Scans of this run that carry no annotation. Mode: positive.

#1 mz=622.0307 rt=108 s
m/z (Th)   intensity
185.8686   25
186.9665   21
225.9279   22
239.0484   28
243.9511   22
247.9339   22
256.9563   29
269.9366   34
288.9257   24
331.9500   20
336.9908   32
349.9552   21
351.9588   34
353.9627   25
393.9667   119
395.9693   32
398.9632   31
413.9718   56
415.9781   28
457.9822   32
465.3977   23
470.8745   20
478.0031   23
510.9109   23
540.0102   96
558.0113   48
618.7841   24
622.0311   999

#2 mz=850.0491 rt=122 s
m/z (Th)   intensity
183.8036   85
227.0714   97
245.9365   186
253.9443   85
305.0758   123
325.9948   89
388.9842   85
434.9403   148
440.0168   144
451.9588   89
476.0086   85
484.8875   93
523.9962   85
524.0258   85
528.1606   89
548.9990   114
675.7460   127
675.9563   97
683.3364   131
684.9699   93
689.9318   85
746.1184   85
762.4288   80
767.0233   97
807.9948   999
809.0156   169
846.8489   93
850.0383   483

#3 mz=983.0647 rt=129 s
m/z (Th)   intensity
82.0571    41
182.0627   39
246.9224   41
381.9756   33
387.9834   57
429.8891   37
493.8805   51
516.9126   43
527.1658   102
565.9544   47
618.7948   45
657.8035   49
675.9380   35
677.9729   76
727.7212   43
741.4812   41
765.8937   39
778.0067   37
789.9796   86
799.0513   37
829.1539   37
871.3490   37
921.8655   51
922.0140   999
922.0792   67
923.0154   155
931.0626   51
943.9139   45

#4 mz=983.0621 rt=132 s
m/z (Th)   intensity
135.0041   48
214.9591   46
248.9206   75
258.9232   56
360.9377   58
398.4539   81
529.5032   46
549.9847   44
592.7661   46
615.0058   48
617.5687   48
628.9055   42
657.5898   40
717.7736   50
729.7827   44
747.8787   44
760.8448   44
789.9868   77
790.9429   58
814.3504   50
837.3991   40
878.4424   50
921.9180   44
922.0043   999
923.0276   154
924.0691   46
924.5904   46
925.0162   100

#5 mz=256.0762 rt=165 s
m/z (Th)   intensity
85.0992    59
86.0912    83
87.8778    118
112.0507   999
128.0220   118
165.0070   66
167.0107   76
185.1093   59
190.0636   131
191.0603   97
195.0342   83
207.1170   76
209.0262   97
209.0924   62
211.0575   107
211.9717   104
214.0607   66
229.0123   59
233.9399   48
237.1193   162
238.0647   107
254.1137   52

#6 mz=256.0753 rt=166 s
m/z (Th)   intensity
84.0826    148
112.0511   999
131.0239   38
134.9971   47
145.0208   90
147.0632   57
152.0469   96
156.0724   44
159.0850   79
190.0592   60
206.9827   57
209.0358   66
224.0236   36
231.9025   55
233.9908   33
237.0334   52
239.1540   66
256.0774   194

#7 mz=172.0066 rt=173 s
m/z (Th)   intensity
84.9619    82
116.0069   72
122.0177   82
125.9816   85
128.0161   57
130.0050   66
130.9652   66
143.9953   72
148.9894   76
150.0139   82
155.0079   88
166.9859   79
172.0055   999

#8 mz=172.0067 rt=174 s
m/z (Th)   intensity
79.0204    65
97.1016    65
125.9860   37
129.9956   51
131.0023   70
143.9990   86
147.0169   54
150.0141   79
153.9942   145
154.0437   54
162.0088   56
162.0541   61
172.0065   999

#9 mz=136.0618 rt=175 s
m/z (Th)   intensity
122.0301   76
136.0634   999

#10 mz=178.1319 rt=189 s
m/z (Th)   intensity
114.9621   105
119.0537   92
131.0018   188
137.1030   83
149.0100   153
155.0840   96
168.0218   105
176.1305   79
178.1315   999

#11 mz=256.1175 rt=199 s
m/z (Th)   intensity
85.0267    71
121.0667   78
123.0968   46
141.1036   85
145.0675   103
153.1266   92
173.1332   75
176.9569   75
183.0159   78
191.1169   85
197.1042   96
198.9382   46
202.0134   57
210.0472   114
218.0102   57
238.1099   75
242.9049   71
247.0730   114
256.1159   999

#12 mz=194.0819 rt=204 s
m/z (Th)   intensity
76.0222    135
76.0386    701
91.0553    999
119.0081   126
148.0731   106
148.9874   90
149.0136   90
151.0195   175
164.9659   147
169.9570   53
170.0177   86
174.9916   69
188.0829   82
192.0130   135
194.0787   677

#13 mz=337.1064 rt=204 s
m/z (Th)   intensity
75.0666    168
98.0678    139
105.0332   114
110.0706   232
116.0733   257
120.0130   129
136.0821   143
137.0087   143
162.0556   351
164.8662   134
212.0573   124
231.0547   139
233.9777   158
242.1642   178
243.0187   158
249.1160   148
257.1922   129
262.9958   124
271.1173   124
273.1316   158
280.0967   158
291.1356   124
292.1521   168
310.1316   129
316.1342   302
318.0906   158
318.1363   163
337.1037   999

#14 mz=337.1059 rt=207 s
m/z (Th)   intensity
86.0978    175
90.0552    82
127.9555   93
129.1014   75
130.0712   86
130.0937   116
137.0432   108
139.0610   127
148.0488   97
158.0586   97
162.0556   190
165.1049   97
178.1022   82
181.0787   130
182.1219   97
189.0771   268
206.0972   82
228.1089   78
235.1230   89
244.0698   97
273.1196   101
293.1447   86
305.7832   123
308.0443   75
316.1195   86
318.1017   101
330.8152   119
337.1048   999

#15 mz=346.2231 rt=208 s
m/z (Th)   intensity
97.0664    121
117.0720   125
121.0999   121
125.0246   130
129.1078   160
133.0876   169
149.0973   238
156.0807   130
171.9764   151
204.1339   143
210.0865   125
221.1503   164
223.9848   121
229.1158   173
234.0717   164
247.0618   125
264.0158   125
266.9247   143
273.0345   125
282.1633   138
288.1159   147
301.0489   143
305.2615   186
306.8138   160
327.1969   268
328.1930   156
344.2033   151
346.2215   999

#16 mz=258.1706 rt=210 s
m/z (Th)   intensity
85.0288    624
116.0687   562
118.0345   343
139.1145   500
140.0664   468
149.0107   468
158.0378   843
163.0356   562
169.0472   656
176.1017   593
176.9362   531
180.0712   687
201.1124   531
202.9981   500
206.9326   687
223.0495   562
224.0396   999
224.1449   624
234.0025   687
235.0243   656
239.0512   718
240.0244   593
241.0883   500
243.0711   843

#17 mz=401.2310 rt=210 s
m/z (Th)   intensity
84.0809    199
86.0614    175
86.0973    140
102.0562   138
114.0569   109
116.0706   82
129.1041   215
130.0618   127
143.1219   80
156.9978   87
169.1377   127
181.0456   85
197.1653   140
201.1300   122
230.1559   111
242.1919   148
244.1473   103
261.1572   114
262.1527   98
323.1909   90
341.2364   93
345.0920   85
364.1237   82
386.6910   122
387.1832   93
392.8520   90
394.4735   119
401.2301   999

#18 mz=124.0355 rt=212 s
m/z (Th)   intensity
121.0402   999

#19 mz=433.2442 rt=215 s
m/z (Th)   intensity
76.0368    104
84.0815    125
86.0990    787
89.9215    142
102.0579   121
110.0701   264
129.1041   527
130.0886   232
136.0787   187
142.0624   104
147.1151   246
170.0626   146
187.1119   146
226.1522   111
227.1513   114
237.1281   156
241.2096   104
257.1662   121
260.1946   187
261.1953   191
264.9155   104
284.1482   108
287.0680   118
330.1960   132
361.1940   170
425.2259   135
430.4626   108
433.2502   999

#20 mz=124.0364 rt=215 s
m/z (Th)   intensity
96.0459    693
124.0380   999

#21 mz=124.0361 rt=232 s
m/z (Th)   intensity
85.9998    999
106.0239   812

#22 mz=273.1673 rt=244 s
m/z (Th)   intensity
85.0296    44
130.0650   47
166.0163   76
181.0025   55
215.9903   78
227.0043   107
238.9790   104
242.0186   63
247.1049   107
273.1709   999

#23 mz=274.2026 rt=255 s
m/z (Th)   intensity
85.0289    999
88.9249    404
100.9913   577
144.0976   461
149.0103   404
158.9592   384
182.9515   557
191.0617   538
205.9925   384
207.0536   307
213.0455   404
213.9756   384
221.0265   231
246.9857   461
253.0644   538
253.9714   442
255.1619   250

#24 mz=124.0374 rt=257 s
m/z (Th)   intensity
122.0490   508
124.0384   999

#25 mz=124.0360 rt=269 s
m/z (Th)   intensity
80.0508    561
99.9425    263
112.0294   631
113.9634   368
124.0388   999

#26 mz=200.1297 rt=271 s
m/z (Th)   intensity
77.9550    80
96.0658    126
106.9921   130
112.1113   88
123.0836   145
145.0637   103
154.1242   727
158.9603   69
159.9469   96
171.0987   65
183.0868   77
184.1577   88
186.0195   119
200.1284   999

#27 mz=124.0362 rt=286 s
m/z (Th)   intensity
78.0335    569
80.0492    369
82.9745    215
102.9692   292
124.0397   999

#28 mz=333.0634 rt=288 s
m/z (Th)   intensity
116.0699   27
123.0565   35
149.0622   198
150.0621   27
151.0960   15
157.0789   37
179.0458   35
186.0944   50
188.0724   34
195.1066   30
209.0652   31
225.1090   27
237.1121   27
238.0332   33
241.0484   30
255.0200   43
260.9769   38
281.9829   33
300.0770   43
310.8599   24
311.2673   26
313.2115   16
331.1657   24
331.2257   124
333.0635   999

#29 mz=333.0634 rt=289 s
m/z (Th)   intensity
90.0553    45
96.0219    61
149.0606   194
150.0578   40
151.0593   48
151.1005   36
179.0575   38
183.0167   45
183.0898   43
191.1058   50
198.0131   58
221.9781   48
232.0214   60
237.0011   36
254.9606   50
257.0130   66
263.9572   41
271.1241   46
277.0267   41
283.0837   58
285.0119   50
301.0494   38
313.2018   43
323.1556   63
327.0613   43
331.0668   40
331.2150   126
333.0653   999

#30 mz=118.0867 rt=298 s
m/z (Th)   intensity
85.0110    51
96.9972    54
97.0765    28
99.0267    30
116.0029   56
118.0883   999

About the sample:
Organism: Mus musculus
MS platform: Bruker impact HD (Q-TOF)
Preparation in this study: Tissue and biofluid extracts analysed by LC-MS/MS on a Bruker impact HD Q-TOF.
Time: embryonic day 17.5
Material: placenta
Treatment: saline (vehicle control)
Data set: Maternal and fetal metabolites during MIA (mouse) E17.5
